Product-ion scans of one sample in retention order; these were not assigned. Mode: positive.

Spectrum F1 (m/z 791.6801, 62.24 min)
strong (>30%): 184.016 606.662
medium (5-30%): 185.046 605.743 773.815 186.032

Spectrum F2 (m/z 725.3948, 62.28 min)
strong (>30%): 351.390 708.411
medium (5-30%): 333.345 340.018 707.513

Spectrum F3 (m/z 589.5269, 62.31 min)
strong (>30%): 109.101 95.085 123.117 121.101 307.299 97.101 135.117 107.085 163.146 137.133 151.975 341.147 443.804 90.952

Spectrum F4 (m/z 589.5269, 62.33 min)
strong (>30%): 571.575 307.278
medium (5-30%): 572.594 531.601 529.589 543.707 573.475 533.444 289.234 561.449 553.789 351.428 279.266 545.919

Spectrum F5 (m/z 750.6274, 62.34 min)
strong (>30%): 184.073
medium (5-30%): 185.077 371.046 186.077
weak (<5%): 372.050

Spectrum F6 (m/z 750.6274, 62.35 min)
strong (>30%): 184.016 371.072
medium (5-30%): 184.989 372.052 364.233 626.647 390.292 185.989 387.290 732.640 707.589

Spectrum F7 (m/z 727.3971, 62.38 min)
strong (>30%): 710.399
medium (5-30%): 668.635 709.089 333.351 342.117 669.887 364.394 340.054 586.734 667.599
weak (<5%): 580.538 341.132 253.269 533.398

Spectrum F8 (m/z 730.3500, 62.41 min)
strong (>30%): 392.321
medium (5-30%): 339.291 712.660 364.268 367.326

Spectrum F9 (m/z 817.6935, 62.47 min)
strong (>30%): 184.022 655.675
medium (5-30%): 184.981 799.724 654.772
weak (<5%): 186.013

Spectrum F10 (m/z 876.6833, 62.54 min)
strong (>30%): 876.688 184.073

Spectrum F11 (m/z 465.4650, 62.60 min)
strong (>30%): 411.469
medium (5-30%): 391.438
weak (<5%): 373.449

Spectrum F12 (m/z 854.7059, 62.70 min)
strong (>30%): 184.073
medium (5-30%): 671.614 185.077 125.000 186.078
weak (<5%): 486.328

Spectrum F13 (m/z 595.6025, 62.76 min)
strong (>30%): 310.353 311.320 309.380
medium (5-30%): 328.335 327.349 577.651 329.321 312.299
weak (<5%): 576.691

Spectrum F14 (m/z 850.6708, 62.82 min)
strong (>30%): 850.673
medium (5-30%): 184.073

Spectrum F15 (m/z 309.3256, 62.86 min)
strong (>30%): 309.326
weak (<5%): 309.269 309.253 309.236 309.203 309.220

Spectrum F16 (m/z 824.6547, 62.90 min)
strong (>30%): 683.714 184.013 765.703
medium (5-30%): 764.705

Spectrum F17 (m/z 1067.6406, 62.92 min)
strong (>30%): 955.517 899.455 843.392
medium (5-30%): 1011.579 787.330 956.517 900.460 844.394

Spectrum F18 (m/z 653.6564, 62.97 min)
strong (>30%): 635.743
medium (5-30%): 636.701 595.733 597.572 618.824 594.667

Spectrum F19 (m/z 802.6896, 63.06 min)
strong (>30%): 184.073
medium (5-30%): 185.077

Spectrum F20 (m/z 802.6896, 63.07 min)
strong (>30%): 183.959
medium (5-30%): 184.960 784.729 661.626
weak (<5%): 759.599

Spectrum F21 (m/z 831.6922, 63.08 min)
strong (>30%): 448.365
medium (5-30%): 385.260 814.655 183.970

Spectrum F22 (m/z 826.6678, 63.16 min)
strong (>30%): 685.670 183.997
medium (5-30%): 627.694 767.644

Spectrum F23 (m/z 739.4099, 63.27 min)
strong (>30%): 365.356 722.400
medium (5-30%): 347.343 339.988 640.661 618.617 721.690 592.651 619.746 614.640 641.755
weak (<5%): 679.488

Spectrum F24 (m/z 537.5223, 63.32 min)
strong (>30%): 281.212 225.154 297.220
medium (5-30%): 263.264 519.587 155.046 141.005 169.159 239.102 127.095 99.030 183.139 257.175 113.009

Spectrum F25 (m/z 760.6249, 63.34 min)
strong (>30%): 619.677 184.004
medium (5-30%): 421.358 393.330 420.373 422.364 742.634 365.281 392.322 364.281 394.327 366.301 505.141
weak (<5%): 396.384

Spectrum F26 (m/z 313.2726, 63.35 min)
strong (>30%): 313.269
medium (5-30%): 257.193 239.192 95.028 109.026 81.017 123.004
weak (<5%): 83.070 97.044 137.131 221.166 165.072 85.053 125.091

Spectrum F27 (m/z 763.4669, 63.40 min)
strong (>30%): 407.445 183.999 389.412 746.301
medium (5-30%): 322.015 621.686 622.664 506.196 283.039 507.147 508.145 184.983 282.014 505.132

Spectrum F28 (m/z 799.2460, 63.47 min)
strong (>30%): 739.594 183.964
medium (5-30%): 740.627 738.693 657.631 781.698 780.690 658.785
weak (<5%): 184.942 755.683 618.797

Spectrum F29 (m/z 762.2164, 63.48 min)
strong (>30%): 620.663 183.989 507.141 621.680
medium (5-30%): 505.147 283.018 506.239 281.019 431.077 282.020 433.107 185.014 432.073 619.721

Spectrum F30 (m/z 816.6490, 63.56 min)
strong (>30%): 183.980
medium (5-30%): 184.969 376.412

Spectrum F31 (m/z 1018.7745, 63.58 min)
strong (>30%): 856.657 1000.932 958.666 522.632 497.699 1000.224 523.543
medium (5-30%): 838.873 384.331 959.861 676.563 961.935 878.763 936.831

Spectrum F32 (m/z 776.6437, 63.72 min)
strong (>30%): 184.006
medium (5-30%): 185.011 635.769 392.431 591.634 652.685 186.002 758.713
weak (<5%): 577.707

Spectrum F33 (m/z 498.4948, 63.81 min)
strong (>30%): 480.593
medium (5-30%): 479.628

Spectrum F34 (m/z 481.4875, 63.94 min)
strong (>30%): 426.465 427.454
medium (5-30%): 406.387 425.478 407.447
weak (<5%): 388.418

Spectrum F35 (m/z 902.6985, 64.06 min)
strong (>30%): 183.978 761.773
medium (5-30%): 842.535 843.672 884.934 592.611 883.934
weak (<5%): 719.806

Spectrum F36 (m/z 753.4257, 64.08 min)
strong (>30%): 379.368 361.361
medium (5-30%): 736.440 340.003 735.809 392.277

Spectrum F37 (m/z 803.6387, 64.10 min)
strong (>30%): 662.656
medium (5-30%): 661.843 183.985

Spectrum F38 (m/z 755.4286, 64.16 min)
strong (>30%): 379.434 738.400 381.379 380.444
medium (5-30%): 340.127 737.325 342.028 341.062

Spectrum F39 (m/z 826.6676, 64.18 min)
strong (>30%): 183.983 767.693
medium (5-30%): 766.694 783.645 685.704 627.651 782.607

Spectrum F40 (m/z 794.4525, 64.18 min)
strong (>30%): 184.073
medium (5-30%): 735.528 146.982 751.557 164.008

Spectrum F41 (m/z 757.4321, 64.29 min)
strong (>30%): 740.614 697.607 739.695 713.675 698.712 364.350 503.114
medium (5-30%): 343.014 281.193 714.825 298.776 365.368 390.290 419.419

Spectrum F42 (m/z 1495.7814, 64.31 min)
strong (>30%): 873.591 897.567 1477.398 896.672
medium (5-30%): 734.779 892.679 801.754 574.464 749.608 923.832 1452.042 748.543 891.709 721.561

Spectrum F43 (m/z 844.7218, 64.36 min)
strong (>30%): 682.735 659.659
medium (5-30%): 183.980 826.815 785.654 184.972

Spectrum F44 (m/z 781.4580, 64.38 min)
strong (>30%): 640.654 656.666 737.549 738.573
medium (5-30%): 683.608 721.519 657.695 639.631 722.576 392.324 763.705 420.350 393.325 421.380

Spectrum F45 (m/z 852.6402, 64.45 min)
strong (>30%): 184.073
medium (5-30%): 711.628 425.399
weak (<5%): 203.179

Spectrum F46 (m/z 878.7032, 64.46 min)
strong (>30%): 878.705
medium (5-30%): 184.073
weak (<5%): 185.077

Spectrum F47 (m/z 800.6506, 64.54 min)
strong (>30%): 183.987
medium (5-30%): 659.703 740.638

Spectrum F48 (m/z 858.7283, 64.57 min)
strong (>30%): 815.664 474.512 840.870
medium (5-30%): 717.699 183.988 673.709 816.759 659.705 799.681 385.341 798.713 496.607
weak (<5%): 841.857 696.864

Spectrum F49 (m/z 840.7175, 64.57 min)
strong (>30%): 293.303 292.300 184.073 294.306
medium (5-30%): 657.631 660.656 280.300 281.303 781.624 662.672 311.313 310.310 146.982 656.626

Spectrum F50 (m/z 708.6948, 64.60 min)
strong (>30%): 184.073 551.328 607.387 185.077 582.368
medium (5-30%): 495.263 581.363 455.225 186.077 663.451 146.981 456.230 454.216
weak (<5%): 538.135

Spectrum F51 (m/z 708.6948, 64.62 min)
strong (>30%): 653.542 708.692 663.441 690.662 691.671 582.421
medium (5-30%): 581.457 563.667 585.720 508.586 583.522 183.964 597.594 650.639

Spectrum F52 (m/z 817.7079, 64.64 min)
strong (>30%): 184.004
medium (5-30%): 799.794 184.980

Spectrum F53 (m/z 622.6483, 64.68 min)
strong (>30%): 604.727
medium (5-30%): 605.701 337.389 309.336 603.691 338.367 310.361 356.422 538.675
weak (<5%): 327.391

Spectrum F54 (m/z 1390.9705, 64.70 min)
strong (>30%): 1330.711 1262.958 1296.537 1149.122 755.691 767.678 330.392 1373.401 1197.965 507.429 938.398
medium (5-30%): 686.414 624.596 714.465

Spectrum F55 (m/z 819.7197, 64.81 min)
strong (>30%): 183.983
medium (5-30%): 184.982 801.785 185.966 819.725

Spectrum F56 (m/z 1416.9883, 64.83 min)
strong (>30%): 1398.815
medium (5-30%): 840.764 1143.953 877.780 1357.259 835.924 1311.868 883.759 1046.759 1389.429 1248.723 1372.873 1362.014 1361.000

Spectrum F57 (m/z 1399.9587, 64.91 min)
strong (>30%): 776.698 850.569 824.331 575.551 775.735 1381.409 1382.166 822.340 760.918 902.869 852.653 840.785
medium (5-30%): 774.845 849.431

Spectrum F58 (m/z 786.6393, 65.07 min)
strong (>30%): 392.315
medium (5-30%): 474.423 395.367 420.335 768.677 364.273 184.001 423.423
weak (<5%): 367.328 645.670

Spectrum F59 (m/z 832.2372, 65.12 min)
strong (>30%): 355.070 184.073 221.084 281.051 299.061 149.045
medium (5-30%): 341.017 415.036 285.009 359.028 225.043 239.095 400.984 185.077

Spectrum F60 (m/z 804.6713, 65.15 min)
strong (>30%): 183.986
medium (5-30%): 184.961

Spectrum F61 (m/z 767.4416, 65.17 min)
strong (>30%): 393.407 375.373
medium (5-30%): 750.511 749.863 707.621 642.668 339.985 620.688 708.621 669.650 183.966 643.697 621.780 626.644

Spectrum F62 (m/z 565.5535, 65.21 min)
strong (>30%): 309.289 253.255 291.341 297.304
medium (5-30%): 547.662 183.200 169.190 155.087 197.140 141.144 239.216 127.139 537.677 113.081

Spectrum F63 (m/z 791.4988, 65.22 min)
strong (>30%): 435.471 606.672 417.498 184.018
medium (5-30%): 322.024 667.749 774.559 645.742 605.708 773.853 772.750 693.814 185.065 650.690

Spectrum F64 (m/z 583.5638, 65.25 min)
strong (>30%): 583.569
medium (5-30%): 519.571 229.160 135.116 535.598 121.101 488.580 135.081 468.450 492.294 466.659 334.920 270.181 480.423

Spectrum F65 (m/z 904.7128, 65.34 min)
strong (>30%): 183.995
medium (5-30%): 845.801 844.785 887.006 592.612 763.852 822.756 887.924 846.785 841.796 843.698
weak (<5%): 886.255 721.860

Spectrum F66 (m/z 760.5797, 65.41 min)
strong (>30%): 184.021 448.390
medium (5-30%): 392.315 742.734 420.335 619.674 369.428 364.268

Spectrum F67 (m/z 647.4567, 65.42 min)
strong (>30%): 647.458
medium (5-30%): 441.292
weak (<5%): 347.177 591.396 442.295 385.229 403.240 189.164 147.117 291.114 592.400

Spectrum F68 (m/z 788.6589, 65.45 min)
strong (>30%): 647.741 184.049
medium (5-30%): 393.377 392.387 449.488 770.786 394.378 396.418 448.468 450.457
weak (<5%): 769.777

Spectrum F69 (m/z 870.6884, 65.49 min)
strong (>30%): 183.963
medium (5-30%): 812.875 852.851 811.659 685.696

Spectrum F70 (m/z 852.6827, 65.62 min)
strong (>30%): 183.997 793.694 711.677 792.681

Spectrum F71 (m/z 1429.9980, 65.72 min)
strong (>30%): 852.544 851.684 576.671 577.748 575.601 1411.410 776.700 1284.359 880.570 1412.263 602.609 1278.654 853.509 688.565

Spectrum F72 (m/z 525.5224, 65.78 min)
strong (>30%): 507.604
medium (5-30%): 453.549

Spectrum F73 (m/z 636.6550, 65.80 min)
strong (>30%): 618.645 267.287 266.284 268.290 369.391
medium (5-30%): 370.395 285.298 368.388 284.294 636.656 286.301
weak (<5%): 617.640

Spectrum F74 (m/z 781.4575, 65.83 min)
strong (>30%): 407.439 389.431
medium (5-30%): 764.509 339.999 763.865

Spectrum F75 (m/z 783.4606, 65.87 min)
strong (>30%): 723.530 724.530
medium (5-30%): 407.407 409.396 408.430 599.592 766.567 600.592 739.644 765.727 184.018 389.441 391.463 764.867

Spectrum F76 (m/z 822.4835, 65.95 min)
strong (>30%): 184.010 763.654
medium (5-30%): 779.701 805.042 681.723
weak (<5%): 804.217 724.747 698.712

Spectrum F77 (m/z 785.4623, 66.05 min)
strong (>30%): 184.073
medium (5-30%): 571.621 182.904 754.330 594.875 259.204 462.988 645.867 394.340 106.939

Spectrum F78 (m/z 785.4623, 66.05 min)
strong (>30%): 767.873 725.736 741.711 408.722 768.636 184.058 390.460 446.515
medium (5-30%): 766.878 392.462 661.623 393.441 742.817 726.827

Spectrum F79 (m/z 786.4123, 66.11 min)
strong (>30%): 184.006 392.357 448.428 769.765 393.355 449.409
medium (5-30%): 395.384 768.754 396.415 420.293 475.503 364.308 474.423 339.332

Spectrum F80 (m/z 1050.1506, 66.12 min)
strong (>30%): 525.579 524.576 526.582
weak (<5%): 527.586

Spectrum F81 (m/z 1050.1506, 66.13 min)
strong (>30%): 525.670 524.797 526.587

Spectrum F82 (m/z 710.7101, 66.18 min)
strong (>30%): 693.675 652.686 521.482 465.484 692.876 493.512 411.348
medium (5-30%): 549.605 325.257 439.431 437.452 423.483 655.696 467.488

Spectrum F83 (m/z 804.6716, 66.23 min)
strong (>30%): 184.073
medium (5-30%): 185.077 804.673 186.078 125.000

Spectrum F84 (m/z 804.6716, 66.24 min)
strong (>30%): 184.013
medium (5-30%): 185.074 663.774 605.733
weak (<5%): 186.018

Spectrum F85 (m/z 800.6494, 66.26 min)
strong (>30%): 184.011 462.432 740.718
medium (5-30%): 782.792 392.341 741.736 406.362 659.697 378.307 364.411 781.958 448.489 488.466 420.444

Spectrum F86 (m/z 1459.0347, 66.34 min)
strong (>30%): 857.462 1440.346 875.520 883.743 601.561 876.479
medium (5-30%): 1441.503 1329.440 1297.807 583.706 882.903 941.021 854.558 1426.447

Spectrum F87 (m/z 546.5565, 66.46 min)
strong (>30%): 546.556 293.269 321.299
medium (5-30%): 531.536
weak (<5%): 322.310 294.278

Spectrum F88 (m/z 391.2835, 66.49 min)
strong (>30%): 279.119 148.943
medium (5-30%): 113.014 166.983 373.445 261.080 71.077 374.401

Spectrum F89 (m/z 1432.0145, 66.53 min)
strong (>30%): 906.855 1413.383 1414.335 609.238 878.951 905.634 826.712 1356.477 819.930 851.622 1327.649 853.464 577.757 1389.311

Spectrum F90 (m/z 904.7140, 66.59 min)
strong (>30%): 184.045
medium (5-30%): 845.808 844.809 886.941 763.753 887.828 578.708 592.667 886.199 577.711 721.886 822.971 846.868 844.071

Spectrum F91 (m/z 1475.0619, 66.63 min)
strong (>30%): 871.521 872.579 900.615 899.617 882.704 881.579 874.600 873.625 854.603
medium (5-30%): 876.665 875.617 853.572 604.611 575.603

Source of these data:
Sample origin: Homo sapiens
MS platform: LTQ Orbitrap Velos
Treatment: MERS-CoV delta16 mutant infection
Material: Calu-3 2B4 cells
Time: 12 hours
Method: lipidomics, positive mode
Title: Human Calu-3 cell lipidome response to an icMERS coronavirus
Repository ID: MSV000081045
